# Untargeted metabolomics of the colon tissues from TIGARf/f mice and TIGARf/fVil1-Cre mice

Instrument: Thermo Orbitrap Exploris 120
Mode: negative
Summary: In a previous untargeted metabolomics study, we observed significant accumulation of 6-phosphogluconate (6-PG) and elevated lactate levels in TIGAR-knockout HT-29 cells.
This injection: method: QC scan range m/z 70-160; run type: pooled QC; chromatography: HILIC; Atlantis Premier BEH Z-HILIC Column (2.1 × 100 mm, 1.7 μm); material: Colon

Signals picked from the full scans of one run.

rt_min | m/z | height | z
0.36 | 76.9700 | 2.9e4 | -
0.36 | 112.9993 | 2.7e4 | -
0.36 | 141.0111 | 9.6e3 | -
0.37 | 94.0299 | 9.1e3 | -
0.38 | 121.0156 | 7.7e4 | -
0.38 | 109.0156 | 6.9e4 | -
0.38 | 85.0295 | 3.6e4 | -
0.39 | 119.0170 | 1.1e5 | -
0.39 | 98.0247 | 8.4e4 | -
0.39 | 122.0346 | 1.8e4 | -
0.39 | 84.9907 | 1.3e5 | -
0.39 | 145.0268 | 7.9e4 | -
0.39 | 104.0128 | 6.8e4 | -
0.39 | 155.0270 | 4.3e4 | 1
0.39 | 75.0087 | 4.1e4 | 1
0.39 | 90.0097 | 3.3e4 | -
0.40 | 96.0203 | 1.3e5 | -
0.40 | 143.1077 | 1.0e5 | -
0.40 | 130.0873 | 4.5e4 | -
0.40 | 85.0294 | 4.0e4 | -
0.40 | 92.0128 | 3.8e4 | -
0.40 | 131.0714 | 2.7e4 | 1
0.40 | 118.9269 | 1.4e4 | -
0.40 | 137.8919 | 9.9e3 | -
0.41 | 98.0247 | 8.7e4 | -
0.41 | 74.0247 | 6.2e4 | -
0.41 | 149.0095 | 3.9e4 | -
0.41 | 149.0609 | 8.3e3 | -
0.42 | 84.9907 | 1.2e5 | -
0.43 | 88.0404 | 1.3e5 | -
0.43 | 112.9856 | 7.9e4 | -
0.43 | 103.0176 | 1.9e4 | -
0.43 | 134.0346 | 1.7e4 | -
0.43 | 111.0312 | 9.8e3 | -
0.43 | 94.0298 | 8.3e3 | -
0.43 | 125.0972 | 6.9e3 | -
0.43 | 118.0298 | 5.2e3 | -
0.44 | 112.0153 | 4.4e4 | -
0.44 | 75.0087 | 4.2e4 | -
0.44 | 144.0455 | 2.6e4 | -
0.44 | 135.0451 | 2.3e4 | -
0.44 | 97.0659 | 5.9e3 | -
0.44 | 72.9931 | 2.2e4 | -
0.44 | 119.0364 | 2.1e4 | -
0.44 | 151.0402 | 1.6e4 | -
0.44 | 146.8634 | 5.9e3 | -
0.45 | 119.9473 | 6.3e4 | -
0.45 | 146.9586 | 1.7e4 | -
0.46 | 111.0200 | 7.8e4 | -
0.46 | 146.9687 | 3.7e4 | -
0.47 | 96.0203 | 1.2e5 | -
0.47 | 112.9856 | 7.7e4 | -
0.47 | 112.9993 | 2.7e4 | -
0.47 | 105.9894 | 7.0e3 | -
0.48 | 84.9907 | 1.3e5 | -
0.48 | 85.9997 | 1.2e5 | 1
0.48 | 118.0159 | 7.7e4 | -
0.48 | 112.0153 | 4.1e4 | -
0.49 | 123.9020 | 8.3e4 | -
0.49 | 112.9225 | 3.6e4 | -
0.49 | 118.9926 | 2.1e4 | -
0.51 | 118.0159 | 8.2e4 | -
0.51 | 121.0156 | 8.0e4 | -
0.51 | 90.0097 | 3.2e4 | -
0.52 | 80.0016 | 1.2e5 | -
0.52 | 119.0173 | 8.6e4 | -
0.52 | 119.9470 | 6.7e4 | -
0.52 | 79.0176 | 3.3e4 | -
0.52 | 112.9993 | 3.1e4 | -
0.52 | 118.9268 | 1.1e4 | -
0.52 | 112.0466 | 5.6e3 | -
0.53 | 98.0249 | 8.1e4 | -
0.53 | 153.0193 | 4.7e4 | -
0.53 | 87.0451 | 2.8e4 | -
0.53 | 123.0311 | 7.6e3 | -
0.53 | 85.0007 | 4.8e3 | -
0.53 | 75.0087 | 4.3e4 | -
0.53 | 149.0095 | 1.3e4 | -
0.55 | 116.0254 | 1.7e4 | -
0.56 | 84.9907 | 1.3e5 | -
0.56 | 85.9998 | 1.1e5 | -
0.56 | 109.0156 | 7.6e4 | -
0.56 | 112.0153 | 4.4e4 | -
0.56 | 119.0363 | 2.0e4 | -
0.56 | 103.0176 | 1.8e4 | -
0.57 | 88.0404 | 1.2e5 | -
0.57 | 155.1077 | 6.3e3 | -
0.58 | 145.0268 | 8.4e4 | -
0.58 | 111.0200 | 7.8e4 | -
0.58 | 72.9931 | 2.5e4 | -
0.58 | 146.9871 | 2.1e4 | -
0.58 | 94.0298 | 8.9e3 | -
0.58 | 98.9557 | 5.5e3 | -
0.58 | 118.0299 | 5.0e3 | -
0.59 | 112.9856 | 8.1e4 | -
0.59 | 146.9719 | 1.5e4 | -
0.59 | 87.0087 | 1.4e4 | -
0.60 | 92.0257 | 3.6e4 | -
0.60 | 79.0176 | 3.4e4 | -
0.60 | 112.0406 | 1.1e4 | -
